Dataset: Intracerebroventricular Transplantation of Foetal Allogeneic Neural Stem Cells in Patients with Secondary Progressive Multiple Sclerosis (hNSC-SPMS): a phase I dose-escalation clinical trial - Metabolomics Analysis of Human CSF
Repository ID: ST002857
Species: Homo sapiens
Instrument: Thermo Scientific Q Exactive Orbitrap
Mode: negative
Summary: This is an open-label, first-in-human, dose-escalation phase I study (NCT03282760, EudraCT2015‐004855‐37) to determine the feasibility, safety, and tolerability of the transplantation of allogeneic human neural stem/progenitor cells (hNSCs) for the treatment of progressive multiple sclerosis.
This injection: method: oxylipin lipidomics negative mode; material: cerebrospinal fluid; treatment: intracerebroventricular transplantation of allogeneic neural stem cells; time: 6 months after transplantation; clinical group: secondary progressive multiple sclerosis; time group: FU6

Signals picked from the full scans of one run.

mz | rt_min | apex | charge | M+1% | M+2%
312.5063 | 4.03 | 2.9e5 | - | - | -
224.0314 | 4.03 | 2.4e5 | - | - | -
381.0537 | 4.03 | 1.6e5 | 1 | 35 | 28
558.0171 | 4.03 | 1.6e5 | 1 | 41 | 16
680.0760 | 4.03 | 1.1e5 | - | - | -
138.0259 | 4.03 | 1.1e5 | - | - | -
681.0767 | 4.03 | 8.9e4 | 1 | 47 | 32
343.0526 | 4.03 | 5.9e4 | - | - | -
458.9686 | 4.03 | 5.7e4 | - | - | -
455.9855 | 4.03 | 3.4e4 | - | - | -
452.9703 | 4.03 | 3.1e4 | - | - | -
427.0318 | 4.03 | 3.0e4 | - | - | -
153.0569 | 4.03 | 2.9e4 | - | - | -
457.9690 | 4.03 | 2.6e4 | - | - | -
227.0920 | 4.03 | 2.2e4 | - | - | -
124.0392 | 4.03 | 2.1e4 | - | - | -
297.5811 | 4.03 | 2.8e5 | 1 | 22 | 16
316.0575 | 4.03 | 2.5e5 | - | - | -
296.5096 | 4.03 | 2.3e5 | - | - | -
133.0678 | 4.03 | 2.0e5 | - | - | -
317.0545 | 4.03 | 1.5e5 | - | - | -
313.4947 | 4.03 | 1.2e5 | - | - | -
416.0017 | 4.03 | 1.1e5 | 1 | 37 | -
159.0085 | 4.03 | 9.2e4 | - | - | -
223.3756 | 4.03 | 6.4e4 | - | - | -
264.9834 | 4.03 | 5.7e4 | - | - | -
314.4889 | 4.03 | 5.6e4 | - | - | -
297.5078 | 4.03 | 5.5e4 | - | - | -
403.1104 | 4.03 | 5.1e4 | - | - | -
281.0155 | 4.03 | 4.6e4 | - | - | -
353.0492 | 4.03 | 4.1e4 | - | - | -
341.0741 | 4.03 | 4.1e4 | - | - | -
181.0975 | 4.03 | 3.9e4 | - | - | -
454.0066 | 4.03 | 2.4e4 | - | - | -
241.1193 | 4.03 | 2.3e4 | - | - | -
671.1001 | 4.03 | 2.2e4 | - | - | -
296.5176 | 4.04 | 1.6e5 | - | - | -
451.0226 | 4.04 | 9.7e4 | 1 | 42 | -
201.1491 | 4.04 | 7.1e4 | - | - | -
413.0029 | 4.04 | 6.8e4 | - | - | -
435.2959 | 4.04 | 6.6e4 | - | - | -
415.0034 | 4.04 | 4.3e4 | - | - | -
151.0785 | 4.04 | 3.9e4 | - | - | -
287.2226 | 4.04 | 3.8e4 | - | - | -
222.6834 | 4.04 | 3.7e4 | - | - | -
456.9679 | 4.04 | 3.7e4 | - | - | -
455.9690 | 4.04 | 3.3e4 | - | - | -
429.0473 | 4.04 | 3.2e4 | - | - | -
395.0040 | 4.04 | 2.5e4 | - | - | -
579.9993 | 4.04 | 2.5e4 | - | - | -
283.1377 | 4.04 | 7.7e4 | - | - | -
458.0009 | 4.04 | 7.5e4 | 1 | 43 | -
248.9602 | 4.04 | 4.6e4 | - | - | -
378.2764 | 4.04 | 4.2e4 | - | - | -
525.0409 | 4.04 | 3.4e4 | - | - | -
222.1244 | 4.04 | 2.1e4 | - | - | -
482.9909 | 4.04 | 2.1e4 | - | - | -
147.0553 | 4.04 | 2.1e4 | - | - | -
140.0706 | 4.05 | 8.2e4 | - | - | -
414.0034 | 4.05 | 3.3e4 | - | - | -
142.0498 | 4.05 | 2.5e4 | - | - | -
183.0768 | 4.05 | 2.4e4 | - | - | -
389.2549 | 4.05 | 2.4e4 | - | - | -
171.0655 | 4.05 | 2.2e4 | - | - | -
323.2210 | 4.05 | 2.1e4 | - | - | -
156.9800 | 4.05 | 4.6e4 | - | - | -
745.1384 | 4.05 | 2.3e4 | - | - | -
259.1189 | 4.05 | 2.3e4 | - | - | -
127.0367 | 4.05 | 2.1e4 | - | - | -
449.0433 | 4.06 | 1.5e5 | - | - | -
222.6787 | 4.06 | 4.2e4 | - | - | -
451.0405 | 4.06 | 3.9e4 | - | - | -
485.0196 | 4.06 | 2.9e4 | - | - | -
495.0489 | 4.07 | 2.3e5 | 1 | 40 | 25
293.1800 | 4.07 | 4.8e4 | - | - | -
385.0815 | 4.07 | 2.8e4 | - | - | -
464.2372 | 4.07 | 2.3e4 | - | - | -
239.4453 | 4.07 | 3.7e4 | - | - | -
393.1047 | 4.08 | 3.3e4 | - | - | -
371.2441 | 4.10 | 1.2e5 | 1 | 23 | -
277.1810 | 4.10 | 6.8e4 | - | - | -
315.1812 | 4.10 | 5.6e4 | - | - | -
393.2262 | 4.10 | 2.3e4 | - | - | -
239.1649 | 4.10 | 2.2e4 | - | - | -
249.1533 | 4.10 | 2.1e4 | - | - | -
425.0536 | 4.10 | 1.1e5 | 1 | 28 | 51
569.1715 | 4.10 | 9.8e4 | 1 | 29 | -
215.1648 | 4.10 | 8.5e4 | 1 | 14 | -
209.0123 | 4.10 | 6.0e4 | - | - | -
303.9887 | 4.10 | 3.7e4 | - | - | -
301.0233 | 4.11 | 2.9e5 | 1 | 12 | 5
419.0510 | 4.11 | 1.4e5 | 1 | 24 | 15
301.0059 | 4.11 | 1.2e5 | - | - | -
315.0217 | 4.11 | 7.8e4 | - | - | -
367.0141 | 4.11 | 4.6e4 | - | - | -
431.0328 | 4.12 | 2.3e5 | 1 | 35 | 22
285.2073 | 4.12 | 1.7e5 | 1 | 20 | -
747.3759 | 4.12 | 8.6e4 | 1 | 45 | 14
247.1701 | 4.12 | 3.4e4 | - | - | -
307.1894 | 4.12 | 2.5e4 | - | - | -
422.3279 | 4.12 | 4.8e4 | - | - | -
329.0735 | 4.12 | 4.7e4 | - | - | -
459.2732 | 4.12 | 2.4e4 | - | - | -
391.2856 | 4.13 | 1.3e5 | 1 | 25 | -
525.0413 | 4.13 | 4.3e4 | 1 | 39 | -
229.1805 | 4.13 | 3.6e4 | - | - | -
343.1701 | 4.13 | 3.2e4 | - | - | -
434.9910 | 4.13 | 2.0e4 | - | - | -
431.3179 | 4.14 | 4.0e4 | 1 | 35 | -
393.1511 | 4.14 | 5.9e4 | - | - | -
300.2182 | 4.14 | 3.2e4 | - | - | -
315.1345 | 4.14 | 3.1e4 | - | - | -
317.1066 | 4.14 | 3.0e4 | - | - | -
405.1069 | 4.14 | 2.2e4 | - | - | -
475.3066 | 4.15 | 1.7e5 | 1 | 31 | -
277.1445 | 4.15 | 9.5e4 | - | - | -
497.2889 | 4.15 | 8.9e4 | 1 | 34 | -
465.2775 | 4.15 | 3.4e4 | - | - | -
487.2598 | 4.15 | 2.0e4 | - | - | -
383.2228 | 4.16 | 2.0e4 | - | - | -
495.0491 | 4.17 | 7.8e4 | 1 | 34 | 29
387.2391 | 4.17 | 7.1e4 | - | - | -
311.0630 | 4.17 | 4.1e4 | - | - | -
507.0284 | 4.17 | 3.9e4 | - | - | -
380.9969 | 4.17 | 3.2e4 | - | - | -
434.9627 | 4.17 | 3.1e4 | - | - | -
376.0417 | 4.17 | 2.2e4 | - | - | -
202.9390 | 4.17 | 2.2e4 | - | - | -
503.0310 | 4.18 | 3.0e5 | 1 | 36 | 55
513.0594 | 4.18 | 2.8e5 | 1 | 38 | 25
304.9645 | 4.18 | 1.9e5 | - | - | -
423.0096 | 4.18 | 1.9e5 | 1 | 31 | 16
232.9245 | 4.18 | 8.9e4 | - | - | -
557.0858 | 4.18 | 7.5e4 | 1 | 29 | -
627.0371 | 4.18 | 6.1e4 | 1 | 55 | 40
350.9699 | 4.18 | 5.5e4 | - | - | -
313.1814 | 4.18 | 5.4e4 | - | - | -
512.9787 | 4.18 | 5.0e4 | - | - | -
305.9636 | 4.18 | 3.7e4 | - | - | -
274.9719 | 4.18 | 3.7e4 | - | - | -
249.9782 | 4.18 | 3.3e4 | - | - | -
393.1050 | 4.18 | 3.2e4 | - | - | -
347.0115 | 4.18 | 3.2e4 | - | - | -
530.0499 | 4.18 | 3.1e4 | - | - | -
284.9745 | 4.18 | 3.1e4 | - | - | -
517.0308 | 4.18 | 2.2e4 | - | - | -
581.0484 | 4.18 | 2.1e4 | - | - | -
375.1461 | 4.19 | 2.2e4 | - | - | -
199.1697 | 4.19 | 2.1e4 | - | - | -
385.3074 | 4.19 | 2.5e4 | - | - | -
271.2281 | 4.20 | 1.3e5 | 1 | 22 | -
795.3762 | 4.21 | 2.8e4 | 1 | 62 | -
204.9399 | 4.21 | 2.5e4 | - | - | -
391.2704 | 4.21 | 2.1e4 | - | - | -
292.9953 | 4.21 | 3.0e4 | - | - | -
425.0535 | 4.22 | 2.2e5 | 1 | 29 | 49
435.0820 | 4.22 | 9.9e4 | 1 | 29 | 13
226.9867 | 4.22 | 7.2e4 | - | - | -
479.1077 | 4.22 | 3.8e4 | 1 | 32 | -
367.0140 | 4.22 | 3.8e4 | - | - | -
222.6824 | 4.22 | 3.3e4 | - | - | -
323.1066 | 4.23 | 2.3e5 | 1 | 12 | 29
499.0722 | 4.23 | 1.8e5 | 1 | 32 | 63
349.0553 | 4.23 | 9.8e4 | 1 | 24 | 51
283.0859 | 4.23 | 8.7e4 | - | - | -
291.0162 | 4.23 | 7.7e4 | - | - | -
222.6793 | 4.23 | 7.4e4 | - | - | -
553.2852 | 4.23 | 6.1e4 | - | - | -
233.0281 | 4.23 | 5.6e4 | - | - | -
264.6957 | 4.23 | 4.8e4 | - | - | -
531.3031 | 4.23 | 3.9e4 | - | - | -
265.5977 | 4.23 | 3.8e4 | - | - | -
350.1251 | 4.23 | 3.6e4 | - | - | -
227.0040 | 4.23 | 3.4e4 | - | - | -
439.0536 | 4.23 | 3.2e4 | - | - | -
447.1130 | 4.23 | 3.0e4 | - | - | -
585.2904 | 4.23 | 3.0e4 | - | - | -
405.0657 | 4.23 | 2.3e4 | - | - | -
503.0682 | 4.23 | 2.3e4 | - | - | -
469.1099 | 4.23 | 2.2e4 | - | - | -
269.0343 | 4.23 | 2.1e4 | - | - | -
732.1775 | 4.23 | 2.0e4 | - | - | -
365.0733 | 4.24 | 8.1e4 | - | - | -
401.1229 | 4.24 | 7.5e4 | - | - | -
377.1619 | 4.24 | 7.3e4 | - | - | -
355.1116 | 4.24 | 4.6e4 | - | - | -
319.1226 | 4.24 | 3.3e4 | - | - | -
433.1278 | 4.24 | 3.1e4 | - | - | -
395.1056 | 4.24 | 2.7e4 | - | - | -
383.2417 | 4.24 | 1.6e5 | 1 | 22 | -
343.1703 | 4.24 | 8.6e4 | 1 | 23 | -
451.2294 | 4.24 | 2.9e4 | - | - | -
373.2129 | 4.24 | 2.4e4 | - | - | -
132.0556 | 4.24 | 2.1e4 | - | - | -
365.1405 | 4.25 | 2.3e5 | 1 | 21 | -
284.9743 | 4.25 | 6.3e4 | - | - | -
183.0107 | 4.25 | 3.1e4 | - | - | -
559.3854 | 4.26 | 6.0e4 | 1 | 35 | -
243.1967 | 4.26 | 4.1e4 | - | - | -
313.2385 | 4.26 | 7.7e4 | 1 | 15 | -
385.2597 | 4.26 | 2.2e4 | - | - | -
445.0849 | 4.27 | 2.4e5 | 1 | 36 | 20
553.1273 | 4.27 | 3.9e4 | - | - | -
509.1005 | 4.27 | 1.1e5 | 1 | 34 | 27
463.0958 | 4.27 | 1.0e5 | 1 | 29 | 20
223.3752 | 4.27 | 5.0e4 | - | - | -
416.3747 | 4.27 | 3.2e4 | - | - | -
433.1404 | 4.27 | 2.5e4 | - | - | -
321.1743 | 4.29 | 1.8e5 | 1 | 21 | -
357.0139 | 4.29 | 1.6e5 | 1 | 25 | 15
375.0248 | 4.29 | 1.2e5 | 1 | 23 | 17
409.0221 | 4.29 | 7.6e4 | 1 | 28 | 50
377.0394 | 4.29 | 4.0e4 | - | - | -
441.0330 | 4.29 | 3.9e4 | - | - | -
595.0084 | 4.29 | 3.5e4 | - | - | -
527.0207 | 4.29 | 3.0e5 | 1 | 40 | 30
297.2436 | 4.29 | 2.6e5 | 1 | 18 | -
436.9704 | 4.29 | 8.2e4 | 1 | 36 | -
311.2229 | 4.29 | 7.0e4 | - | - | -
573.0262 | 4.29 | 6.2e4 | 1 | 34 | -
404.3382 | 4.29 | 4.6e4 | - | - | -
562.9975 | 4.29 | 3.5e4 | - | - | -
564.9951 | 4.29 | 2.9e4 | - | - | -
365.2310 | 4.29 | 2.7e4 | - | - | -
171.1382 | 4.29 | 2.4e4 | - | - | -
167.0192 | 4.30 | 2.1e5 | - | - | -
299.2230 | 4.30 | 5.2e4 | - | - | -
485.0201 | 4.30 | 5.0e4 | 1 | 38 | -
195.0144 | 4.30 | 3.1e4 | - | - | -
499.0203 | 4.30 | 2.7e4 | - | - | -
168.0188 | 4.30 | 2.3e4 | - | - | -
365.0347 | 4.31 | 3.0e4 | - | - | -
282.9950 | 4.31 | 1.0e5 | - | - | -
307.0472 | 4.31 | 4.7e4 | - | - | -
479.0174 | 4.31 | 2.8e4 | - | - | -
295.2282 | 4.32 | 2.3e4 | - | - | -
277.1841 | 4.32 | 2.2e4 | - | - | -
312.4964 | 4.33 | 2.5e4 | - | - | -
472.3395 | 4.33 | 2.4e4 | - | - | -
300.0256 | 4.33 | 2.9e5 | - | - | -
301.0232 | 4.33 | 2.0e5 | - | - | -
425.0537 | 4.33 | 6.4e4 | - | - | -
405.2888 | 4.33 | 3.7e4 | - | - | -
427.0499 | 4.33 | 3.6e4 | - | - | -
525.0415 | 4.33 | 3.2e4 | - | - | -
292.9952 | 4.33 | 3.2e4 | - | - | -
519.1033 | 4.33 | 2.7e4 | - | - | -
371.3277 | 4.33 | 2.5e4 | - | - | -
416.0018 | 4.33 | 2.2e4 | - | - | -
317.0715 | 4.34 | 1.6e5 | - | - | -
627.1646 | 4.34 | 9.7e4 | 1 | 50 | 49
313.6574 | 4.34 | 6.1e4 | - | - | -
269.0341 | 4.34 | 5.9e4 | - | - | -
242.0378 | 4.34 | 5.6e4 | - | - | -
403.1105 | 4.34 | 4.7e4 | - | - | -
381.0537 | 4.34 | 4.4e4 | 1 | 41 | 25
243.0356 | 4.34 | 3.8e4 | - | - | -
363.0774 | 4.34 | 3.3e4 | - | - | -
558.0173 | 4.34 | 3.2e4 | - | - | -
479.1077 | 4.34 | 2.3e4 | - | - | -
353.0491 | 4.34 | 2.1e4 | - | - | -
415.0036 | 4.34 | 2.1e4 | - | - | -
365.1632 | 4.34 | 2.1e4 | - | - | -
463.0592 | 4.34 | 1.0e5 | 1 | 34 | 25
318.9803 | 4.34 | 2.9e4 | - | - | -
527.0751 | 4.34 | 2.7e4 | - | - | -
437.0248 | 4.34 | 2.7e4 | - | - | -
413.0029 | 4.34 | 2.3e4 | - | - | -
315.1963 | 4.34 | 2.1e4 | - | - | -
517.0461 | 4.35 | 5.2e4 | 1 | 38 | 53
459.0070 | 4.35 | 4.9e4 | - | - | -
456.3447 | 4.35 | 2.1e4 | - | - | -
409.2728 | 4.36 | 9.1e4 | 1 | 28 | -
785.5064 | 4.36 | 2.2e4 | - | - | -
521.0828 | 4.36 | 1.9e5 | 1 | 41 | -
585.0990 | 4.36 | 7.2e4 | 1 | 50 | 33
575.0702 | 4.36 | 5.2e4 | 1 | 41 | 62
315.0577 | 4.36 | 4.4e4 | - | - | -
367.0139 | 4.36 | 2.9e4 | - | - | -
567.0886 | 4.36 | 2.3e4 | - | - | -
449.0610 | 4.37 | 3.1e4 | - | - | -
407.2572 | 4.38 | 1.0e5 | - | - | -
242.1760 | 4.38 | 6.5e4 | - | - | -
448.0645 | 4.38 | 5.8e4 | - | - | -
436.0829 | 4.38 | 5.6e4 | - | - | -
280.1669 | 4.38 | 4.7e4 | - | - | -
377.2730 | 4.39 | 2.6e5 | - | - | -
357.0136 | 4.39 | 2.4e5 | 1 | 31 | -
164.5865 | 4.39 | 1.0e5 | - | - | -
270.2075 | 4.39 | 1.0e5 | - | - | -
301.0055 | 4.39 | 8.9e4 | - | - | -
358.9932 | 4.39 | 7.1e4 | - | - | -
132.9762 | 4.39 | 6.8e4 | - | - | -
147.0293 | 4.40 | 3.1e5 | - | - | -
133.9847 | 4.40 | 2.7e5 | - | - | -
224.0314 | 4.40 | 2.0e5 | - | - | -
376.0417 | 4.40 | 1.9e5 | - | - | -
193.0351 | 4.40 | 1.2e5 | - | - | -
179.0190 | 4.40 | 1.1e5 | - | - | -
477.1287 | 4.40 | 1.1e5 | 1 | 50 | -
339.1999 | 4.40 | 1.1e5 | - | - | -
291.1604 | 4.40 | 8.0e4 | - | - | -
151.9873 | 4.40 | 8.0e4 | - | - | -
141.0658 | 4.40 | 6.9e4 | - | - | -
164.5882 | 4.40 | 6.2e4 | - | - | -
248.0799 | 4.40 | 6.0e4 | - | - | -
377.0394 | 4.40 | 5.4e4 | - | - | -
153.0019 | 4.40 | 2.2e5 | - | - | -
168.0188 | 4.40 | 1.9e5 | - | - | -
152.9671 | 4.40 | 1.5e5 | - | - | -
632.0357 | 4.40 | 1.4e5 | - | - | -
212.0451 | 4.40 | 1.3e5 | - | - | -
321.1736 | 4.40 | 8.0e4 | - | - | -
155.0816 | 4.40 | 7.4e4 | - | - | -
195.0144 | 4.40 | 7.1e4 | - | - | -
377.1616 | 4.41 | 2.4e5 | - | - | -
427.0675 | 4.41 | 1.9e5 | - | - | -
136.9720 | 4.41 | 1.4e5 | - | - | -
136.0468 | 4.41 | 9.2e4 | - | - | -
233.0279 | 4.41 | 9.2e4 | - | - | -
455.0720 | 4.41 | 8.1e4 | - | - | -
393.1046 | 4.41 | 4.8e4 | - | - | -
166.2630 | 4.41 | 2.4e5 | - | - | -
165.8148 | 4.41 | 1.8e5 | - | - | -
323.1685 | 4.41 | 1.1e5 | - | - | -
165.4930 | 4.41 | 1.1e5 | - | - | -
487.0215 | 4.41 | 8.1e4 | - | - | -
446.0850 | 4.42 | 6.9e4 | - | - | -
213.0426 | 4.42 | 6.2e4 | - | - | -
101.9323 | 4.42 | 5.6e4 | - | - | -
311.2592 | 4.42 | 4.0e4 | - | - | -
532.0199 | 4.42 | 6.4e4 | - | - | -
451.0224 | 4.42 | 5.6e4 | - | - | -
378.2758 | 4.42 | 5.2e4 | - | - | -
327.2541 | 4.43 | 3.0e5 | 1 | 20 | -
121.0282 | 4.43 | 5.6e4 | - | - | -
146.9223 | 4.43 | 3.9e4 | - | - | -
237.0438 | 4.43 | 3.6e4 | - | - | -
182.0813 | 4.43 | 3.3e4 | - | - | -
499.0722 | 4.43 | 3.2e4 | - | - | -
229.1441 | 4.43 | 2.5e4 | - | - | -
134.8934 | 4.43 | 2.4e4 | - | - | -
250.1447 | 4.43 | 1.0e5 | - | - | -
497.0927 | 4.43 | 8.2e4 | 1 | 38 | -
185.1176 | 4.43 | 7.0e4 | - | - | -
178.0977 | 4.43 | 4.9e4 | - | - | -
349.2361 | 4.43 | 4.8e4 | - | - | -
146.9820 | 4.43 | 4.6e4 | - | - | -
108.0441 | 4.43 | 2.6e4 | - | - | -
635.0371 | 4.44 | 9.8e4 | - | - | -
637.0341 | 4.44 | 7.6e4 | - | - | -
126.0548 | 4.44 | 7.5e4 | - | - | -
636.0380 | 4.44 | 6.7e4 | - | - | -
731.1773 | 4.44 | 4.8e4 | - | - | -
159.0653 | 4.44 | 3.5e4 | - | - | -
203.0594 | 4.44 | 3.4e4 | - | - | -
164.0821 | 4.44 | 3.1e4 | - | - | -
411.0191 | 4.44 | 3.0e4 | - | - | -
134.0460 | 4.44 | 2.5e4 | - | - | -
142.0497 | 4.44 | 2.4e4 | - | - | -
645.0660 | 4.45 | 2.3e5 | 1 | 48 | 36
409.2725 | 4.45 | 4.7e4 | - | - | -
173.0806 | 4.45 | 4.3e4 | - | - | -
399.2750 | 4.45 | 3.8e4 | - | - | -
145.0859 | 4.45 | 3.7e4 | - | - | -
187.1333 | 4.45 | 3.0e4 | - | - | -
201.1127 | 4.45 | 2.8e4 | - | - | -
128.0341 | 4.45 | 2.8e4 | - | - | -
583.4327 | 4.45 | 9.4e4 | 1 | 46 | -
160.8919 | 4.45 | 3.4e4 | - | - | -
154.0500 | 4.45 | 2.3e4 | - | - | -
171.0265 | 4.46 | 7.3e4 | - | - | -
659.0278 | 4.46 | 3.2e4 | - | - | -
487.0539 | 4.46 | 8.8e4 | - | - | -
215.0093 | 4.46 | 3.6e4 | - | - | -
418.9586 | 4.47 | 3.2e5 | 1 | 39 | 24
503.0691 | 4.47 | 2.2e5 | 1 | 35 | -
689.1112 | 4.47 | 2.1e5 | 1 | 49 | 36
465.0923 | 4.47 | 2.0e5 | - | - | -
274.9715 | 4.47 | 1.8e5 | - | - | -
491.9983 | 4.47 | 1.8e5 | - | - | -
465.0551 | 4.47 | 1.7e5 | - | - | -
313.1748 | 4.47 | 1.6e5 | - | - | -
762.1512 | 4.47 | 1.6e5 | 1 | 58 | -
492.9981 | 4.47 | 1.6e5 | 1 | 41 | -
457.0511 | 4.47 | 1.5e5 | 1 | 36 | -
507.1390 | 4.47 | 1.5e5 | 1 | 24 | -
488.1080 | 4.47 | 1.1e5 | - | - | -
306.9611 | 4.47 | 1.1e5 | - | - | -
363.0421 | 4.47 | 1.1e5 | - | - | -
717.1053 | 4.47 | 1.1e5 | 1 | 45 | 55
244.9972 | 4.47 | 8.5e4 | - | - | -
530.0043 | 4.47 | 7.9e4 | - | - | -
634.0147 | 4.47 | 7.7e4 | - | - | -
128.9583 | 4.47 | 6.7e4 | - | - | -
348.0105 | 4.47 | 6.3e4 | - | - | -
473.0293 | 4.47 | 6.1e4 | - | - | -
431.1238 | 4.47 | 5.4e4 | - | - | -
227.1649 | 4.47 | 4.9e4 | - | - | -
302.0229 | 4.47 | 4.8e4 | - | - | -
